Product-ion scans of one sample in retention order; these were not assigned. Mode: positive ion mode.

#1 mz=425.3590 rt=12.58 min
[425.359, 100] | [396.261, 11] | [339.184, 13] | [294.126, 11] | [229.060, 11] |
[227.055, 13] | [226.187, 12] | [199.031, 22] | [186.982, 11] | [185.011, 12] |
[184.984, 14] | [176.992, 15] | [174.991, 13] | [172.990, 11] | [172.060, 12] |
[170.995, 13] | [167.039, 17] | [144.999, 15]

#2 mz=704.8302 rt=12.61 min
[679.452, 53] | [621.417, 61] | [612.403, 73] | [563.381, 53] | [525.858, 57] |
[525.339, 100] | [496.327, 63] | [439.285, 80] | [438.281, 90] | [409.764, 60] |
[409.257, 75] | [389.256, 62] | [380.239, 54] | [371.227, 57] | [331.201, 66] |
[244.165, 82] | [228.819, 53] | [87.044, 55]

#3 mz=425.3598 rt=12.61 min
[425.361, 100] | [359.206, 13] | [322.154, 17] | [223.094, 14] | [199.027, 17] |
[199.008, 13] | [197.064, 17] | [191.020, 12] | [187.008, 16] | [185.015, 19] |
[176.982, 13] | [174.988, 39] | [173.017, 14] | [170.997, 27] | [169.051, 22] |
[169.019, 19] | [142.982, 12] | [100.970, 13]

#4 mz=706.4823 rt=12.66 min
[706.480, 100] | [679.462, 11] | [612.410, 6] | [574.891, 6] | [554.865, 6] |
[525.348, 11] | [447.293, 12] | [438.793, 7] | [438.293, 14] | [437.191, 7] |
[389.249, 12] | [380.252, 19] | [371.736, 6] | [371.229, 9] | [351.219, 6] |
[313.192, 9] | [186.123, 8] | [175.133, 7]

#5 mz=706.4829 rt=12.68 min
[706.482, 100] | [680.462, 7] | [679.457, 9] | [641.947, 7] | [608.410, 7] |
[582.399, 7] | [505.350, 12] | [496.339, 16] | [467.308, 11] | [466.300, 10] |
[447.296, 17] | [438.788, 7] | [438.290, 8] | [409.764, 7] | [409.268, 10] |
[389.248, 13] | [351.224, 8] | [117.090, 7]

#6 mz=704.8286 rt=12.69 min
[679.461, 82] | [505.334, 53] | [496.318, 50] | [467.314, 80] | [447.286, 79] |
[438.288, 71] | [409.267, 100] | [389.251, 52] | [380.246, 85] | [371.246, 71] |
[313.194, 76] | [244.165, 55] | [233.174, 57] | [215.148, 76] | [186.127, 73] |
[157.124, 55] | [157.099, 63] | [117.092, 80]

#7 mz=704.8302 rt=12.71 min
[679.457, 75] | [621.422, 54] | [574.890, 47] | [555.383, 56] | [554.370, 57] |
[496.339, 45] | [467.300, 45] | [447.299, 64] | [438.293, 100] | [409.802, 47] |
[409.773, 44] | [409.258, 49] | [389.245, 52] | [351.722, 44] | [351.221, 66] |
[322.200, 48] | [313.199, 46] | [117.090, 90]

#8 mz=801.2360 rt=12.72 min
[785.521, 37] | [737.518, 45] | [706.481, 48] | [641.424, 38] | [583.898, 38] |
[583.398, 45] | [555.357, 57] | [554.880, 41] | [554.367, 44] | [525.355, 85] |
[467.309, 64] | [447.292, 32] | [438.287, 100] | [409.767, 56] | [391.260, 33] |
[380.243, 48] | [244.160, 47] | [117.091, 68]

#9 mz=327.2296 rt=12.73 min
[327.228, 100] | [325.212, 10] | [325.186, 10] | [245.033, 11] | [243.884, 9] |
[236.890, 9] | [235.898, 10] | [233.901, 12] | [232.858, 9] | [230.872, 10] |
[222.865, 9] | [220.872, 12] | [217.885, 9] | [215.890, 15] | [213.097, 9] |
[210.882, 12] | [202.863, 8] | [192.873, 23]

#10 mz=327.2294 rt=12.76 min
[327.228, 100] | [325.211, 15] | [265.034, 10] | [238.877, 10] | [233.898, 26] |
[220.868, 17] | [218.889, 10] | [217.883, 19] | [215.892, 25] | [210.884, 13] |
[204.866, 11] | [202.863, 11] | [194.864, 12] | [192.872, 17] | [156.976, 11] |
[126.969, 15] | [118.974, 9] | [115.963, 17]

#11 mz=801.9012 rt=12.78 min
[799.483, 75] | [679.468, 50] | [583.398, 61] | [525.345, 54] | [505.331, 79] |
[496.816, 52] | [496.332, 52] | [467.310, 60] | [447.302, 62] | [439.300, 71] |
[438.285, 76] | [409.261, 100] | [380.740, 51] | [313.204, 51] | [267.173, 45] |
[247.832, 53] | [215.147, 59] | [115.076, 51]

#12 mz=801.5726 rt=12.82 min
[795.537, 57] | [738.497, 58] | [661.945, 43] | [642.426, 46] | [612.407, 39] |
[583.904, 43] | [554.374, 55] | [497.343, 44] | [467.303, 100] | [447.289, 42] |
[438.297, 69] | [395.260, 37] | [380.749, 46] | [380.246, 75] | [371.240, 38] |
[255.065, 39] | [117.090, 47] | [87.047, 38]

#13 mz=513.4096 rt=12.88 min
[513.410, 100] | [469.239, 10] | [405.318, 10] | [351.277, 10] | [345.204, 10] |
[345.064, 10] | [343.216, 11] | [341.208, 10] | [327.241, 10] | [283.295, 10] |
[283.262, 38] | [256.267, 19] | [228.245, 10] | [190.872, 10] | [184.881, 11] |
[181.960, 10] | [168.065, 12] | [161.137, 10]

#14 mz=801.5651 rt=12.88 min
[799.463, 81] | [612.413, 54] | [554.380, 64] | [525.859, 68] | [525.353, 54] |
[496.324, 49] | [467.811, 54] | [467.301, 60] | [448.295, 46] | [447.293, 47] |
[438.280, 76] | [437.282, 49] | [380.745, 70] | [380.242, 100] | [351.222, 52] |
[348.651, 56] | [197.118, 54] | [117.090, 56]

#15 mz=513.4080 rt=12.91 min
[513.413, 100] | [511.443, 8] | [473.267, 8] | [461.963, 9] | [327.227, 15] |
[306.227, 11] | [283.260, 8] | [281.181, 8] | [274.268, 8] | [256.265, 21] |
[254.133, 11] | [238.211, 8] | [228.236, 8] | [211.140, 8] | [199.006, 10] |
[195.108, 8] | [124.092, 10] | [120.051, 8]

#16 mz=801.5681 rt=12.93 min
[799.483, 91] | [795.543, 62] | [737.461, 53] | [679.448, 60] | [670.942, 59] |
[583.400, 86] | [554.385, 92] | [525.346, 87] | [496.324, 79] | [495.317, 83] |
[467.304, 83] | [438.791, 58] | [430.286, 62] | [409.767, 69] | [409.259, 75] |
[389.246, 100] | [291.219, 55] | [186.127, 58]

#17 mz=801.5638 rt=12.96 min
[799.470, 81] | [670.442, 59] | [612.404, 68] | [583.395, 59] | [554.869, 53] |
[554.365, 100] | [525.349, 61] | [496.816, 60] | [496.324, 94] | [467.801, 66] |
[467.315, 67] | [447.289, 83] | [438.289, 64] | [409.259, 63] | [389.244, 66] |
[380.742, 70] | [313.197, 57] | [186.121, 60]

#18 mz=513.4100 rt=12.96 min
[513.412, 100] | [510.342, 9] | [475.228, 8] | [429.190, 9] | [426.148, 8] |
[424.148, 9] | [423.256, 9] | [379.282, 8] | [352.134, 9] | [343.223, 10] |
[327.224, 8] | [311.302, 8] | [283.262, 10] | [264.245, 10] | [256.262, 22] |
[235.061, 8] | [211.093, 12] | [184.122, 8]

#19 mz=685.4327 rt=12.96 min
[685.433, 100] | [683.596, 13] | [683.363, 14] | [630.393, 14] | [513.323, 12] |
[434.423, 14] | [373.234, 14] | [359.197, 13] | [352.071, 14] | [315.105, 13] |
[274.268, 12] | [271.264, 14] | [250.071, 13] | [215.095, 13] | [208.135, 12] |
[200.966, 15] | [177.116, 16] | [144.986, 14]

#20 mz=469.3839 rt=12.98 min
[469.386, 100] | [341.209, 10] | [329.163, 12] | [306.220, 11] | [295.122, 12] |
[241.069, 11] | [233.145, 11] | [230.881, 11] | [213.044, 11] | [205.008, 10] |
[189.010, 12] | [181.051, 11] | [178.996, 11] | [177.002, 13] | [155.014, 16] |
[116.944, 13] | [104.010, 12] | [90.981, 11]

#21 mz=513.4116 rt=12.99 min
[513.412, 100] | [429.371, 8] | [413.422, 8] | [403.184, 8] | [399.119, 7] |
[377.121, 9] | [350.208, 8] | [348.236, 7] | [340.193, 8] | [327.234, 10] |
[312.331, 9] | [311.271, 8] | [283.265, 14] | [220.065, 8] | [218.082, 8] |
[194.116, 8] | [163.164, 9] | [109.972, 8]

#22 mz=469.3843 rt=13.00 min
[469.383, 100] | [466.526, 9] | [361.193, 13] | [339.187, 12] | [324.113, 9] |
[309.184, 8] | [301.209, 9] | [297.113, 8] | [247.066, 8] | [236.175, 9] |
[224.028, 8] | [215.038, 10] | [203.025, 8] | [190.017, 8] | [183.021, 8] |
[175.003, 8] | [144.979, 9] | [120.989, 8]

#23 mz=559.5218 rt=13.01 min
[559.517, 100] | [557.440, 37] | [528.430, 8] | [475.237, 7] | [405.794, 10] |
[391.205, 7] | [374.309, 9] | [373.241, 9] | [339.204, 7] | [327.225, 15] |
[281.041, 7] | [255.048, 8] | [234.082, 8] | [231.020, 7] | [226.959, 7] |
[200.985, 8] | [111.120, 10] | [104.008, 8]

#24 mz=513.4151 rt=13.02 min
[513.408, 100] | [444.860, 7] | [377.224, 8] | [359.178, 8] | [343.225, 11] |
[336.070, 8] | [329.197, 7] | [327.245, 8] | [315.183, 7] | [283.265, 17] |
[274.267, 8] | [257.066, 7] | [256.264, 11] | [173.086, 9] | [140.069, 8] |
[102.096, 9] | [89.058, 9] | [88.076, 8]

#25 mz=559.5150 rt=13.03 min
[559.516, 100] | [557.437, 42] | [528.161, 15] | [469.198, 11] | [441.186, 11] |
[436.946, 12] | [373.237, 15] | [343.229, 10] | [327.233, 11] | [323.226, 13] |
[318.995, 13] | [271.117, 12] | [233.075, 27] | [170.995, 11] | [158.967, 15] |
[155.022, 11] | [90.981, 19] | [81.069, 10]

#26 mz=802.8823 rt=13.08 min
[802.884, 100] | [799.480, 22] | [795.544, 23] | [737.505, 20] | [583.896, 21] |
[497.324, 24] | [496.835, 25] | [496.337, 28] | [468.806, 25] | [467.306, 20] |
[448.309, 22] | [447.291, 26] | [438.295, 20] | [429.288, 21] | [409.260, 19] |
[380.750, 23] | [380.247, 29] | [313.204, 18]

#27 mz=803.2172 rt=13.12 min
[803.216, 100] | [801.686, 7] | [799.490, 9] | [737.511, 7] | [679.457, 7] |
[526.343, 10] | [505.345, 7] | [496.833, 7] | [496.333, 10] | [467.845, 7] |
[467.320, 7] | [447.287, 11] | [409.777, 8] | [409.255, 12] | [329.247, 7] |
[215.141, 10] | [157.103, 7] | [117.087, 8]

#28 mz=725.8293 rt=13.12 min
[725.827, 100] | [679.463, 16] | [584.146, 13] | [554.360, 14] | [467.819, 12] |
[467.314, 15] | [439.292, 14] | [438.291, 15] | [437.282, 12] | [409.260, 13] |
[396.989, 12] | [393.165, 17] | [327.224, 16] | [309.122, 13] | [273.695, 13] |
[273.182, 16] | [148.979, 12] | [99.083, 13]

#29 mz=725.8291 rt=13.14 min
[725.833, 100] | [686.435, 33] | [685.435, 61] | [554.877, 15] | [525.846, 18] |
[525.336, 38] | [496.809, 13] | [496.323, 19] | [447.357, 15] | [351.219, 13] |
[339.201, 13] | [337.178, 12] | [327.219, 19] | [247.836, 15] | [244.167, 17] |
[195.144, 13] | [186.129, 14] | [115.079, 14]

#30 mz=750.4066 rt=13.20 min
[712.448, 4] | [712.385, 16] | [711.382, 54] | [710.383, 43] | [709.965, 4] |
[709.379, 100] | [709.028, 5] | [693.346, 6] | [639.686, 4] | [471.112, 4] |
[423.162, 4] | [373.237, 6] | [273.942, 4] | [245.173, 5] | [200.873, 4] |
[184.984, 4] | [176.062, 5] | [103.076, 4]

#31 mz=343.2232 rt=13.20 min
[343.220, 100] | [341.288, 9] | [341.247, 11] | [341.177, 13] | [311.236, 9] |
[301.125, 9] | [299.187, 13] | [233.024, 10] | [217.164, 10] | [199.105, 11] |
[199.032, 10] | [197.096, 9] | [175.148, 9] | [171.122, 12] | [155.084, 9] |
[123.113, 10] | [91.052, 13] | [90.978, 11]

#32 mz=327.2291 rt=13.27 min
[327.228, 100] | [325.218, 19] | [254.165, 9] | [245.881, 10] | [243.887, 14] |
[238.879, 10] | [233.900, 12] | [231.864, 17] | [230.865, 17] | [228.894, 9] |
[220.870, 11] | [215.887, 22] | [210.884, 12] | [202.868, 12] | [192.875, 10] |
[171.000, 9] | [143.170, 9] | [115.964, 16]

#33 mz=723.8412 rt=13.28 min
[685.430, 55] | [679.465, 54] | [670.438, 55] | [621.413, 70] | [583.377, 66] |
[554.368, 76] | [525.848, 52] | [496.829, 70] | [467.307, 64] | [448.292, 59] |
[447.291, 62] | [438.285, 100] | [409.770, 53] | [409.262, 58] | [389.248, 66] |
[351.222, 53] | [313.199, 53] | [233.185, 60]

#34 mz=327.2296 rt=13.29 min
[327.229, 100] | [325.208, 24] | [261.890, 12] | [245.876, 11] | [243.882, 25] |
[238.879, 15] | [233.897, 11] | [230.874, 12] | [222.862, 10] | [220.872, 11] |
[217.876, 12] | [216.891, 12] | [215.890, 15] | [210.881, 11] | [194.865, 14] |
[126.967, 14] | [118.966, 14] | [115.962, 16]

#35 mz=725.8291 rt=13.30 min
[725.828, 100] | [686.440, 8] | [685.428, 6] | [679.462, 6] | [612.411, 5] |
[583.398, 7] | [563.373, 6] | [525.849, 6] | [525.351, 7] | [496.839, 6] |
[496.325, 5] | [468.300, 6] | [467.817, 9] | [467.307, 8] | [439.292, 6] |
[438.284, 7] | [389.256, 8] | [380.244, 9]

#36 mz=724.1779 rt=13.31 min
[685.437, 52] | [680.458, 47] | [621.412, 60] | [554.380, 49] | [525.341, 52] |
[505.340, 66] | [467.810, 49] | [438.288, 72] | [410.263, 46] | [409.761, 69] |
[409.267, 56] | [389.250, 64] | [380.237, 100] | [351.222, 50] | [233.174, 44] |
[186.127, 45] | [157.103, 46] | [117.090, 46]

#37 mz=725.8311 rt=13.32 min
[725.831, 100] | [685.434, 9] | [679.453, 5] | [621.430, 4] | [525.347, 6] |
[496.850, 5] | [496.328, 7] | [467.308, 6] | [447.292, 4] | [429.284, 5] |
[389.249, 5] | [380.250, 6] | [331.225, 4] | [233.174, 5] | [175.132, 7] |
[166.131, 5] | [157.105, 5] | [117.091, 6]

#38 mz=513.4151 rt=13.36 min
[513.412, 100] | [511.124, 9] | [378.099, 8] | [343.223, 6] | [311.300, 7] |
[299.199, 10] | [283.264, 16] | [272.995, 6] | [256.267, 26] | [251.066, 6] |
[238.905, 6] | [236.194, 6] | [209.109, 7] | [197.046, 7] | [146.912, 8] |
[142.989, 6] | [138.090, 7] | [135.084, 7]

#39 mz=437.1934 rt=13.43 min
[437.195, 100] | [390.136, 12] | [325.212, 14] | [311.162, 13] | [301.208, 10] |
[277.119, 11] | [267.101, 17] | [262.027, 10] | [254.120, 14] | [242.126, 11] |
[215.057, 11] | [199.023, 11] | [195.072, 14] | [179.028, 12] | [167.031, 11] |
[157.063, 12] | [156.013, 11] | [153.021, 12]

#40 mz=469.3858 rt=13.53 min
[469.388, 100] | [408.248, 8] | [399.707, 7] | [341.174, 7] | [337.168, 7] |
[335.076, 7] | [327.230, 7] | [301.218, 7] | [298.176, 6] | [256.143, 6] |
[241.075, 7] | [218.035, 8] | [213.050, 7] | [198.068, 6] | [168.984, 6] |
[144.173, 7] | [140.109, 7] | [107.088, 8]

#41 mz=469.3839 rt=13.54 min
[469.385, 100] | [466.536, 12] | [403.116, 9] | [353.142, 8] | [344.171, 6] |
[332.973, 6] | [301.209, 10] | [296.158, 6] | [213.048, 11] | [191.142, 6] |
[187.011, 9] | [173.031, 7] | [171.997, 8] | [159.820, 6] | [158.979, 6] |
[157.019, 10] | [142.992, 6] | [90.989, 8]

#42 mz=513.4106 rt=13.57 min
[513.411, 100] | [511.387, 10] | [469.371, 9] | [425.152, 10] | [403.375, 9] |
[361.140, 13] | [345.135, 9] | [343.224, 11] | [327.229, 11] | [291.785, 9] |
[283.261, 22] | [274.324, 9] | [274.271, 9] | [257.270, 13] | [256.263, 9] |
[209.085, 9] | [111.114, 9] | [102.094, 9]

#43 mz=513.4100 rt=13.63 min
[513.413, 100] | [475.280, 14] | [472.247, 12] | [467.825, 13] | [377.144, 15] |
[355.225, 12] | [328.233, 24] | [318.785, 15] | [299.203, 24] | [283.259, 18] |
[273.181, 12] | [270.070, 11] | [256.267, 21] | [255.055, 18] | [227.078, 12] |
[203.073, 13] | [168.068, 15] | [88.081, 15]

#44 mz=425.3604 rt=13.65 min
[425.359, 100] | [423.212, 15] | [348.184, 13] | [341.189, 14] | [335.141, 14] |
[239.157, 12] | [223.094, 14] | [203.022, 13] | [186.980, 20] | [185.011, 12] |
[177.013, 14] | [174.991, 23] | [173.017, 15] | [170.994, 27] | [158.006, 13] |
[156.981, 13] | [140.012, 13] | [97.101, 14]

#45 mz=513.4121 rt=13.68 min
[513.410, 100] | [444.160, 7] | [423.248, 7] | [375.251, 7] | [343.221, 27] |
[329.294, 7] | [327.284, 7] | [300.218, 7] | [299.135, 8] | [283.259, 12] |
[274.280, 7] | [256.264, 11] | [255.064, 7] | [233.076, 7] | [218.080, 8] |
[177.132, 8] | [125.055, 7] | [121.103, 7]

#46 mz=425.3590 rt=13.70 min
[425.357, 100] | [281.141, 12] | [268.948, 12] | [209.094, 14] | [196.065, 11] |
[189.006, 38] | [187.003, 14] | [185.016, 12] | [181.050, 13] | [176.985, 13] |
[174.994, 20] | [172.991, 15] | [171.002, 33] | [160.980, 11] | [156.977, 18] |
[155.017, 12] | [140.069, 14] | [131.000, 14]

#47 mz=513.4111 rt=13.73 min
[513.413, 100] | [443.153, 12] | [439.105, 9] | [420.235, 7] | [408.795, 7] |
[374.243, 7] | [343.223, 20] | [327.216, 7] | [323.180, 7] | [301.145, 13] |
[284.266, 7] | [284.179, 9] | [283.264, 23] | [267.086, 7] | [256.259, 24] |
[229.242, 8] | [214.999, 8] | [102.087, 8]

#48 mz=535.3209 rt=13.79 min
[535.327, 100] | [448.199, 12] | [445.208, 12] | [442.164, 14] | [427.208, 15] |
[373.210, 14] | [327.229, 20] | [305.153, 13] | [301.211, 30] | [240.080, 13] |
[218.073, 12] | [213.027, 14] | [197.099, 15] | [177.134, 12] | [150.994, 13] |
[141.071, 13] | [137.051, 14] | [104.019, 16]

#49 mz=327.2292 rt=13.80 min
[327.228, 100] | [325.216, 17] | [261.898, 9] | [256.888, 15] | [244.225, 7] |
[238.878, 9] | [236.894, 9] | [233.899, 16] | [230.873, 11] | [228.890, 8] |
[220.869, 15] | [217.890, 9] | [216.891, 7] | [215.889, 25] | [210.885, 23] |
[192.874, 10] | [116.069, 8] | [115.964, 17]

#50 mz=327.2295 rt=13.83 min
[327.228, 100] | [325.213, 12] | [281.194, 9] | [243.888, 12] | [241.159, 8] |
[235.897, 18] | [233.897, 10] | [230.859, 8] | [228.897, 9] | [218.889, 8] |
[217.885, 11] | [215.891, 15] | [210.887, 13] | [186.224, 7] | [156.981, 11] |
[116.972, 11] | [115.964, 20] | [105.067, 8]

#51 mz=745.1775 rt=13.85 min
[745.178, 100] | [725.728, 12] | [632.443, 12] | [612.397, 14] | [554.371, 19] |
[525.355, 13] | [505.328, 18] | [496.327, 19] | [493.218, 11] | [458.296, 18] |
[438.785, 11] | [417.220, 12] | [409.270, 13] | [389.255, 12] | [364.236, 11] |
[303.205, 11] | [186.124, 18] | [157.106, 12]

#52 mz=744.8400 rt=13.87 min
[744.842, 100] | [679.464, 16] | [621.409, 22] | [577.258, 14] | [563.377, 24] |
[525.833, 12] | [467.317, 28] | [447.293, 12] | [409.762, 12] | [390.242, 12] |
[371.261, 13] | [355.162, 12] | [342.221, 13] | [322.223, 12] | [313.200, 20] |
[255.059, 13] | [215.147, 13] | [117.095, 13]

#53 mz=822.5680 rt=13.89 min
[822.566, 100] | [817.222, 21] | [583.397, 29] | [525.849, 27] | [525.348, 27] |
[496.840, 47] | [496.330, 31] | [467.312, 23] | [465.091, 22] | [447.295, 26] |
[437.275, 20] | [409.267, 55] | [389.247, 24] | [385.935, 18] | [211.091, 19] |
[155.074, 20] | [117.090, 19] | [91.987, 23]

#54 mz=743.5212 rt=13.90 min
[737.500, 93] | [721.584, 50] | [679.454, 57] | [612.912, 67] | [583.377, 71] |
[554.374, 100] | [496.321, 57] | [468.323, 51] | [467.806, 71] | [447.295, 51] |
[438.783, 66] | [438.290, 60] | [430.282, 50] | [417.217, 59] | [409.260, 50] |
[389.253, 50] | [380.252, 62] | [117.094, 92]

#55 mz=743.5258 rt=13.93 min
[740.152, 72] | [670.961, 75] | [621.408, 74] | [554.866, 68] | [505.339, 66] |
[468.316, 76] | [467.823, 77] | [467.309, 93] | [466.831, 60] | [449.289, 59] |
[447.292, 63] | [438.783, 72] | [438.287, 68] | [410.265, 67] | [409.770, 97] |
[389.252, 99] | [331.208, 100] | [84.960, 60]

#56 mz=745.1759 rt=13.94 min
[745.177, 100] | [725.482, 5] | [706.943, 5] | [641.458, 5] | [563.389, 8] |
[496.329, 6] | [467.306, 6] | [448.299, 6] | [438.287, 15] | [409.776, 6] |
[409.261, 7] | [389.250, 15] | [380.256, 6] | [373.238, 6] | [313.197, 5] |
[303.155, 5] | [233.174, 6] | [117.092, 8]

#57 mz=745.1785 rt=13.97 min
[745.177, 100] | [680.464, 8] | [612.424, 7] | [554.363, 7] | [525.845, 7] |
[496.847, 10] | [496.331, 9] | [487.316, 7] | [467.811, 6] | [447.282, 11] |
[438.790, 7] | [409.766, 11] | [409.260, 7] | [322.205, 7] | [247.831, 8] |
[186.120, 6] | [117.090, 7] | [115.076, 6]

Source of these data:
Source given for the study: environmental samples
Instrument: maXis
Preparation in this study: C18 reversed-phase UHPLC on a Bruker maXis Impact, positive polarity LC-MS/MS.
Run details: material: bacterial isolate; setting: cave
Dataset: Cave Bacteria Metabolic Profiling
